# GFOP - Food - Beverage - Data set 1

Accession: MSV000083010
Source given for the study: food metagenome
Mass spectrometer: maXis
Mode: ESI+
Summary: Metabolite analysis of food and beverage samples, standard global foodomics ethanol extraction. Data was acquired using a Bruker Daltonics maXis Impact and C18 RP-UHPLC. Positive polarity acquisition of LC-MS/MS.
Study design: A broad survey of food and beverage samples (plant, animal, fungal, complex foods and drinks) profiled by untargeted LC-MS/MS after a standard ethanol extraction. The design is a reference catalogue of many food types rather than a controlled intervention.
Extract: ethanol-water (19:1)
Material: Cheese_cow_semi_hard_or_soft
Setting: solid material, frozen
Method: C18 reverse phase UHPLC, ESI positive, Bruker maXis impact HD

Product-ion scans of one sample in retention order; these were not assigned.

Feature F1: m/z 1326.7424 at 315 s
m 5–25 %: [199.1111 / 249.1308 / 342.1869 / 455.2717 / 476.2328 / 477.2312 / 584.3372 / 603.2918 / 638.3607 / 809.4324 / 944.5225 / 945.0253 / 945.5274 / 1032.6249 / 1033.6282 / 1058.5587 / 1059.5592]
s > 25 %: [227.1061 / 326.1765 / 475.2302 / 583.3332 / 1057.5562]

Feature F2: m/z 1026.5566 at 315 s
m 5–25 %: [136.0773 / 197.1315 / 217.1351 / 227.1057 / 235.1478 / 245.1332 / 301.2005 / 326.1764 / 340.1664 / 435.2690 / 453.2546 / 463.2613 / 537.3067 / 583.3317 / 638.3590 / 709.7138 / 988.5388 / 1026.5531]
s > 25 %: [173.1312 / 201.1262 / 300.1967 / 475.2296]

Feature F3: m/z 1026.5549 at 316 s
m 5–25 %: [136.0783 / 197.1314 / 217.1352 / 226.1227 / 227.1059 / 235.1465 / 245.1306 / 301.1992 / 326.1757 / 340.1649 / 453.2539 / 463.2624 / 476.2318 / 537.3025 / 583.3323 / 638.3608 / 709.7075 / 988.5422]
s > 25 %: [173.1309 / 201.1262 / 300.1966 / 475.2308]

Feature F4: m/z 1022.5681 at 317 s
m 5–25 %: [136.0765 / 169.1365 / 217.1355 / 226.1225 / 231.1733 / 245.1312 / 296.2003 / 301.1960 / 455.2730 / 463.2614 / 476.2342 / 537.3109 / 584.3309]
s > 25 %: [173.1316 / 201.1259 / 227.1066 / 300.1974 / 326.1769 / 340.1674 / 475.2280 / 583.3341 / 638.3610]

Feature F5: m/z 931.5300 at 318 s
s > 25 %: [86.0984 / 136.0777 / 143.1201 / 169.1362 / 171.1147 / 197.1311 / 231.1745 / 233.1318 / 258.1124 / 261.1273 / 292.1331 / 441.3135 / 613.8134 / 649.3331 / 649.8353 / 722.8661 / 723.3698 / 734.3846 / 779.4092 / 779.9125 / 835.9550 / 836.4536]

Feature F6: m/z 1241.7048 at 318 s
s > 25 %: [441.3141 / 475.2303 / 583.3331 / 649.3327 / 649.8343 / 730.9628 / 731.4651 / 734.3865 / 734.8886 / 807.9196 / 808.4230 / 864.4637 / 864.9644 / 921.0063 / 921.5103 / 1094.6918 / 1131.0902 / 1131.5924 / 1132.0948 / 1151.7123 / 1152.7151 / 1241.7018]

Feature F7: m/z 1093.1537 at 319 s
m 5–25 %: [120.0817 / 199.1104 / 226.1220 / 231.1744 / 341.1883 / 342.1858 / 344.1848 / 453.2503 / 455.2758 / 472.3059 / 584.3374 / 585.3269 / 751.4458 / 1032.6255 / 1040.5968 / 1046.6449]
s > 25 %: [227.1053 / 326.1763 / 457.2720 / 458.2768 / 583.3327 / 1039.6006]

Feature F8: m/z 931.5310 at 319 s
s > 25 %: [86.0979 / 120.0829 / 136.0781 / 143.1196 / 169.1358 / 197.1315 / 211.1477 / 231.1746 / 233.1312 / 245.1173 / 258.1133 / 261.1264 / 292.1335 / 441.3149 / 583.3311 / 613.8125 / 649.3332 / 649.8351 / 722.8665 / 723.3702 / 779.4105 / 779.9142]

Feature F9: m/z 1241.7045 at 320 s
s > 25 %: [227.1057 / 245.1181 / 441.3166 / 475.2314 / 583.3330 / 584.3370 / 638.3612 / 649.3340 / 730.9668 / 731.4648 / 734.3885 / 827.4399 / 864.4668 / 864.9684 / 921.0081 / 921.5119 / 1131.0892 / 1131.5936 / 1132.0974 / 1151.7144 / 1152.7159 / 1241.7043]

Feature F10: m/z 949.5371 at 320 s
m 5–25 %: [120.0818 / 169.1358 / 197.1323 / 201.1275 / 226.1219 / 227.1033 / 246.1237 / 296.2004 / 300.1931 / 340.1660 / 342.1874 / 453.2551 / 455.2697 / 463.2610 / 491.2652 / 584.3384 / 609.3459 / 638.3569 / 827.4431 / 828.4490]
s > 25 %: [245.1173 / 583.3337]

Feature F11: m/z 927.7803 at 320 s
m 5–25 %: [211.1475 / 649.8380]
s > 25 %: [86.0981 / 120.0825 / 136.0782 / 143.1211 / 169.1360 / 197.1319 / 217.1377 / 226.1229 / 231.1730 / 233.1317 / 245.1180 / 292.1319 / 340.1666 / 453.2570 / 583.3292 / 584.3326 / 638.3623 / 649.3320 / 779.4026 / 827.4449]

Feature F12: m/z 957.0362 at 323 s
m 5–25 %: [245.1322 / 342.1857 / 365.2241 / 476.2328 / 609.3503 / 809.4355 / 871.4848 / 908.5050]
s > 25 %: [226.1222 / 227.1065 / 249.1314 / 326.1763 / 340.1681 / 453.2537 / 455.2714 / 475.2299 / 583.3342 / 584.3358 / 638.3615 / 867.9763 / 868.4762 / 933.5535]
